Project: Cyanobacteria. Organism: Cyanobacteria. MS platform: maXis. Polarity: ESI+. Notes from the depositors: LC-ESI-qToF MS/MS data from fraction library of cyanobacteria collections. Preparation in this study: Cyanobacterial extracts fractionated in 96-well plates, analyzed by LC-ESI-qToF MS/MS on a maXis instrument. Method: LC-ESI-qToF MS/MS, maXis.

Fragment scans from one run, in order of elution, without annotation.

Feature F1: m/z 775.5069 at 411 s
# Ion m/z	norm. int.
653.3925	100
693.4086	61
522.5960	52
663.1627	42
285.2410	33
761.4875	33
569.3116	33
469.2716	32
773.6023	32
629.4533	28
612.3960	28
542.2957	27
611.3641	27
315.1014	27
318.2253	27
772.0308	27
386.1871	26
277.2112	26
294.9328	25
111.1147	24
162.9953	23
203.0467	23
490.2513	23
737.5189	23
105.0750	23
403.1367	23
684.4041	23
742.9666	23

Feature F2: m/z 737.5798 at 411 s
# Ion m/z	norm. int.
724.3458	100
735.4905	84
634.3173	59
285.2434	44
647.1607	42
734.4844	39
560.4375	37
109.1014	36
700.4684	35
189.1166	33
336.2143	33
680.7969	33
735.5911	33
482.4297	33
439.3455	32
425.3128	31
432.3731	31
275.2010	31
326.1961	31
525.2000	31
216.1500	30
622.3323	30
412.2874	29
469.2231	29
475.2176	29
159.1207	29
448.3143	29
469.2748	29

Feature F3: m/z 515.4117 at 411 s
# Ion m/z	norm. int.
515.4065	100
512.3764	17
513.4059	15
164.0057	12
133.1035	11
297.1965	11
504.7811	11
342.2371	10
478.4598	10
323.2619	10
150.0863	10
304.2061	10
142.9390	10
310.9954	10
447.3877	9
496.4492	9
322.1821	9
350.7395	9
430.2898	9
231.1343	9
443.7661	9
495.3855	9
203.1403	9
315.2564	9
318.2892	9
329.0525	9
471.2818	9
296.2982	8

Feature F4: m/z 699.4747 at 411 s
# Ion m/z	norm. int.
430.9145	100
226.9519	90
636.3228	89
697.3542	77
666.3441	73
335.1282	71
696.3578	71
175.9850	70
697.5484	70
540.4454	67
229.0572	66
664.3305	66
697.5104	64
312.3130	63
195.0916	62
158.9647	59
425.1199	58
697.4167	58
221.1472	56
259.1214	56
264.1209	56
696.5153	56
637.3480	54
215.1096	53
461.2468	53
613.4653	53
524.4614	51
139.0418	50

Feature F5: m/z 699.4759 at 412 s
# Ion m/z	norm. int.
637.3352	100
226.9530	72
636.3356	68
696.3574	63
697.4771	62
697.3639	60
474.1723	52
294.9532	50
190.9658	48
273.0481	44
335.1351	44
229.0696	43
317.1195	41
421.2301	41
430.9150	41
146.1165	40
537.3906	40
634.4828	40
129.0498	39
314.8788	39
164.0693	38
424.9104	38
516.2300	38
553.4127	38
639.5682	38
302.1370	37
541.4764	37
560.1027	37

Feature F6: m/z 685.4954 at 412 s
# Ion m/z	norm. int.
579.4186	100
683.4383	82
539.4232	70
682.4828	69
651.3854	57
193.1559	53
186.1177	49
313.2653	48
349.2413	46
174.1205	45
268.1078	45
448.3057	45
681.5740	45
165.2057	44
643.7074	44
250.2911	43
335.1341	42
595.4337	42
290.2075	41
573.4171	41
573.9033	41
600.4368	41
681.4662	41
82.0818	40
331.2910	40
399.2974	40
477.3631	40
669.5124	40

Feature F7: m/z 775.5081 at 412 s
# Ion m/z	norm. int.
469.2643	100
470.2725	91
228.1874	73
513.2587	72
271.2160	71
229.0752	66
772.5554	66
199.1517	63
285.2346	62
385.2409	60
262.2448	59
443.2001	59
485.4024	59
541.3002	59
191.0978	58
216.8704	58
465.3378	58
681.4377	58
226.9564	57
333.1266	57
219.1420	55
244.0954	55
335.1421	55
607.4459	55
142.0717	53
532.2384	53
599.4180	53
133.0965	52

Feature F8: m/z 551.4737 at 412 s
# Ion m/z	norm. int.
533.4541	100
534.4563	54
463.4135	24
197.1513	22
163.1477	13
489.4544	13
179.1409	13
161.1355	13
551.4717	12
107.0921	11
464.4278	11
105.0715	10
549.4302	10
515.4434	10
337.3107	10
329.3232	9
488.4591	9
188.0724	9
235.2036	9
169.1642	8
532.4359	8
273.1224	8
411.7621	8
119.0867	8
535.4666	8
151.1488	8
167.1444	8
369.3296	8

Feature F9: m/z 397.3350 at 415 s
# Ion m/z	norm. int.
395.3646	100
384.2181	26
308.1797	25
273.1928	24
95.0827	23
147.1155	23
229.1957	23
111.0391	22
205.0082	22
148.1250	22
157.1002	22
299.1795	21
171.1160	21
377.2897	21
263.1674	21
381.6787	21
135.1179	20
312.2742	20
313.3091	20
150.1351	20
353.2871	20
365.2673	19
145.0957	19
221.2211	19
382.3673	19
391.1820	19
163.1122	18
361.2160	18

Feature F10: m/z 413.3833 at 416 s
# Ion m/z	norm. int.
395.3646	100
185.1328	65
396.3663	60
111.1146	51
375.3560	43
237.2163	43
207.2054	41
149.1312	39
199.0870	39
163.1469	37
261.2598	35
137.1311	33
173.1390	33
145.0965	29
371.2099	29
283.2401	28
189.1356	28
213.1638	28
285.2480	26
302.1992	26
269.2264	25
389.2240	25
152.0727	24
191.1363	24
108.0871	24
147.1157	24
326.1739	24
376.3778	24

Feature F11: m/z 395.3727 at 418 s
# Ion m/z	norm. int.
393.3380	100
139.1454	77
147.1133	75
203.1800	73
213.1611	62
229.1054	52
287.2822	49
159.1216	48
161.1356	48
354.2184	44
323.3195	43
114.1011	42
146.1069	42
121.1021	41
201.1622	41
187.1487	40
179.1862	39
366.2533	39
377.3904	39
168.0963	38
315.3064	38
144.0716	38
269.2335	38
107.0818	37
125.1346	37
229.0813	37
254.1348	37
353.2796	37

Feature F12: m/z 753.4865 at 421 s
# Ion m/z	norm. int.
685.4807	100
751.4944	56
686.4918	35
753.4828	23
588.4607	23
497.3004	21
750.5178	19
226.9535	16
177.1725	15
654.3887	15
469.2636	14
623.2101	14
683.4584	14
750.4739	14
199.1405	13
363.2769	13
750.5720	13
750.4025	13
171.1447	12
325.2294	12
446.3610	11
749.5322	11
279.1631	11
175.1490	11
350.2216	11
350.2551	11
440.2763	11
587.4592	11

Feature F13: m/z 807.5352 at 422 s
# Ion m/z	norm. int.
807.5242	100
497.3081	14
805.5093	9
498.3097	7
333.2027	6
551.2811	5
679.4022	3
313.2737	3
759.4606	2
552.2854	2
645.4691	2
495.2906	1
674.5229	1
680.4019	1
439.2014	1
804.4922	1
243.0806	1
627.4588	1
637.3862	1
638.3848	1
628.4630	1
710.4451	1
265.1474	1
719.4355	1
388.2905	1
591.3215	1
787.4948	1
239.2440	1

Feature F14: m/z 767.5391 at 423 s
# Ion m/z	norm. int.
313.2699	100
764.4944	39
507.4034	38
765.5110	26
226.9483	23
269.1738	23
763.4933	23
314.2791	23
651.4573	19
547.4437	19
508.4074	17
279.1898	15
587.4758	15
500.9163	15
469.2837	15
215.1768	14
588.4645	14
311.2589	14
548.4456	14
535.2692	13
173.1293	13
470.2806	13
534.2796	13
585.4603	13
91.0547	12
317.1966	11
309.2396	11
509.4148	11

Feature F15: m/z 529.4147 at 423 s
# Ion m/z	norm. int.
529.4080	100
527.2905	19
527.3575	16
181.1901	10
177.0931	10
363.6907	10
489.2473	10
498.2649	9
105.0750	9
351.2244	9
509.9818	8
511.3852	8
526.8254	8
462.3035	8
185.1038	8
482.3600	8
500.2528	8
385.2296	8
317.6647	8
453.2968	8
462.1366	8
469.3613	7
299.1866	7
212.1483	7
254.2175	7
285.1139	7
471.2388	7
253.0827	7

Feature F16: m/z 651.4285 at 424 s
# Ion m/z	norm. int.
651.4199	100
648.4841	12
649.4461	10
274.2176	10
370.1821	9
649.4921	9
649.3997	4
304.2261	4
492.2062	4
134.0583	3
95.0363	3
262.9226	3
276.2282	3
176.1040	3
264.2690	3
411.7224	3
583.3935	3
365.1994	3
632.6221	3
231.1619	3
265.1638	3
307.7122	3
300.7036	3
306.2093	3
454.8282	3
649.3056	3
368.3479	3
413.2302	3

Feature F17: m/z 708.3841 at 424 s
# Ion m/z	norm. int.
690.3600	100
691.3687	69
600.3358	31
708.3763	29
601.3342	25
692.3688	20
617.3322	20
503.2486	18
590.3383	16
706.4811	14
465.2318	11
616.3314	11
588.3414	9
693.3817	9
548.4665	9
589.3448	9
146.1191	9
501.2247	9
705.3695	9
359.2372	9
322.0039	8
466.5388	8
485.2345	8
488.2154	8
548.2452	8
293.2267	8
466.2410	8
618.3438	7

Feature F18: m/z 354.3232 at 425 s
# Ion m/z	norm. int.
331.3028	100
313.2926	87
354.3200	61
129.0746	33
295.2815	24
332.3051	20
314.3008	19
99.0622	17
219.1775	16
349.3158	16
296.2881	15
131.0860	13
308.6764	13
101.0363	12
317.6719	12
97.1218	11
103.0549	11
324.3294	11
155.1787	11
211.1494	11
312.2746	10
331.2298	10
134.0905	10
136.8728	10
289.2762	10
306.1151	10
149.0876	9
105.0710	9

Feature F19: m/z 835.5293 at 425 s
# Ion m/z	norm. int.
497.3071	100
831.5215	76
789.4730	75
833.5291	62
832.5261	58
790.4774	45
498.3133	34
585.3334	31
707.4304	29
736.4388	29
703.4086	27
301.0928	25
425.1736	24
708.4450	22
817.5170	22
704.4139	21
513.2610	20
677.4396	20
747.4876	19
657.4656	19
122.0634	18
547.2946	18
791.5363	18
628.3987	18
746.4377	18
261.1472	17
251.1266	17
552.4097	17

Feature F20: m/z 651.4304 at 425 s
# Ion m/z	norm. int.
651.4220	100
274.2132	28
648.4852	21
649.4365	16
370.1856	15
229.1327	15
637.4426	13
520.3630	12
551.2923	12
226.9536	11
477.2202	11
412.2473	11
162.0898	11
353.2379	11
243.0768	10
648.3543	10
623.8120	10
219.0715	10
606.3239	10
206.1185	10
325.1687	10
205.1225	9
319.1884	9
465.1881	9
201.1709	9
267.0826	9
378.1412	9
396.2445	9

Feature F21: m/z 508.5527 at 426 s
# Ion m/z	norm. int.
256.2630	100
255.1628	61
142.9352	43
126.0782	37
488.8249	34
230.2910	33
466.4037	33
221.1503	32
344.7310	31
433.2554	30
182.1264	28
226.9464	28
371.8512	28
243.2878	28
310.3151	27
343.7487	27
147.1120	27
189.1031	27
490.4544	27
506.4508	27
354.3797	26
491.4070	26
220.9790	25
257.2603	25
265.1831	25
270.3091	25
306.8921	25
474.4156	25

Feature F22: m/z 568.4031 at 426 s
# Ion m/z	norm. int.
568.3989	100
279.1902	35
158.9643	29
362.9216	21
312.1899	16
290.2072	14
532.4652	14
332.6658	13
500.4621	13
566.3819	12
181.0991	12
539.1997	12
293.2912	12
461.2429	12
353.2117	11
164.0032	11
279.2265	11
105.0700	11
149.1419	11
193.0731	11
405.2698	11
524.3843	11
135.0764	10
95.0848	10
310.2099	10
492.3648	10
550.4514	10
565.4435	10

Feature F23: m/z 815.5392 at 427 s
# Ion m/z	norm. int.
813.5306	100
535.2823	79
537.2967	45
476.3246	40
813.6268	40
309.1274	38
521.3049	37
654.5441	37
784.6464	36
580.4304	35
772.7886	34
604.1053	34
812.5205	32
497.3082	32
345.2173	31
187.1129	30
243.1666	30
440.1761	30
812.3500	30
157.1210	30
522.4031	30
663.2086	30
520.2900	29
560.4516	29
177.1619	28
495.2916	28
539.7217	28
366.0172	28

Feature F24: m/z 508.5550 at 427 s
# Ion m/z	norm. int.
142.9360	100
506.5533	87
226.9427	65
228.1634	59
158.9694	56
257.2633	55
304.2685	55
371.1642	52
149.1296	51
270.3122	51
435.1545	49
477.3676	47
242.2813	46
441.3648	46
490.3703	46
268.2970	45
506.4789	45
185.1064	44
224.9131	44
284.3304	44
308.8545	44
194.0643	43
258.2091	43
439.3204	43
284.2971	41
306.8958	41
313.2775	41
390.2969	41

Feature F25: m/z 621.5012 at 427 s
# Ion m/z	norm. int.
621.4954	100
618.4430	19
619.4701	11
619.4373	11
618.5052	9
141.0582	8
143.0652	8
415.8595	7
285.2415	7
272.1084	7
602.5018	7
222.1428	7
291.2664	6
383.3605	6
478.2813	6
603.5428	6
109.0973	6
293.1240	6
349.1794	6
365.3359	6
301.1658	6
369.2418	6
617.4647	6
131.0791	6
578.7725	6
557.5059	6
216.9291	6
352.8898	6

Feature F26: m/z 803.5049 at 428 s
# Ion m/z	norm. int.
497.3046	100
675.3762	88
519.2871	45
676.3687	45
799.4993	43
579.3075	41
333.2061	40
397.1366	38
494.5688	38
498.3081	36
800.4993	36
478.3640	35
757.4451	34
787.4886	31
105.0659	30
269.0963	30
190.1334	30
169.0654	29
624.4678	29
801.9288	29
169.9905	28
313.2754	28
203.0382	27
251.0318	27
332.1865	27
243.0891	27
370.2483	27
551.2797	26

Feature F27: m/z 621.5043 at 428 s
# Ion m/z	norm. int.
621.4966	100
618.4604	17
618.4161	12
619.4345	11
619.4781	7
619.4877	7
295.1597	6
587.4445	6
336.2836	6
364.1917	6
212.2293	6
520.4125	6
157.0586	6
559.4342	6
324.2825	5
591.1241	5
337.1601	5
444.4539	5
163.1122	5
193.1587	5
205.0710	5
107.0818	5
216.1383	5
165.1239	5
276.1980	5
463.3436	5
469.4084	5
309.3024	5

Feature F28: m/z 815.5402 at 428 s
# Ion m/z	norm. int.
521.3055	100
497.3028	74
813.5074	57
226.9491	53
343.1950	49
749.4145	46
535.2864	44
485.2359	44
811.5042	44
278.1630	42
346.2104	40
505.2283	40
594.3514	40
174.1074	39
179.0504	37
318.2288	37
290.2042	35
111.0811	35
338.1732	35
501.2857	35
506.2085	35
519.2885	35
608.3049	35
225.0982	33
617.4611	33
162.0159	32
267.1441	32
413.1769	32

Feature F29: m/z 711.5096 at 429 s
# Ion m/z	norm. int.
711.5017	100
709.5349	10
708.4294	5
693.4493	5
707.5195	5
708.4124	4
708.3873	4
605.4341	4
640.3272	4
709.1738	4
709.4359	4
335.1240	4
601.3347	4
364.2182	4
440.3013	4
708.5190	4
166.1460	4
145.1294	4
174.1311	3
607.3925	3
148.1541	3
383.2396	3
709.9662	3
252.1303	3
501.2288	3
694.4971	3
507.3235	3
614.3824	3

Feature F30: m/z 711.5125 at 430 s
# Ion m/z	norm. int.
711.5023	100
709.5263	6
605.4362	4
573.3364	3
708.4709	3
708.5209	3
335.1258	3
709.4116	2
565.4379	2
595.4292	2
470.7851	2
178.1674	2
708.3527	2
159.0831	2
100.0862	2
362.2724	2
709.7437	2
250.1811	2
709.4617	2
513.3717	2
690.4277	2
702.3978	2
158.9626	2
313.2705	2
385.2490	2
572.4741	2
620.7333	2
694.4690	2
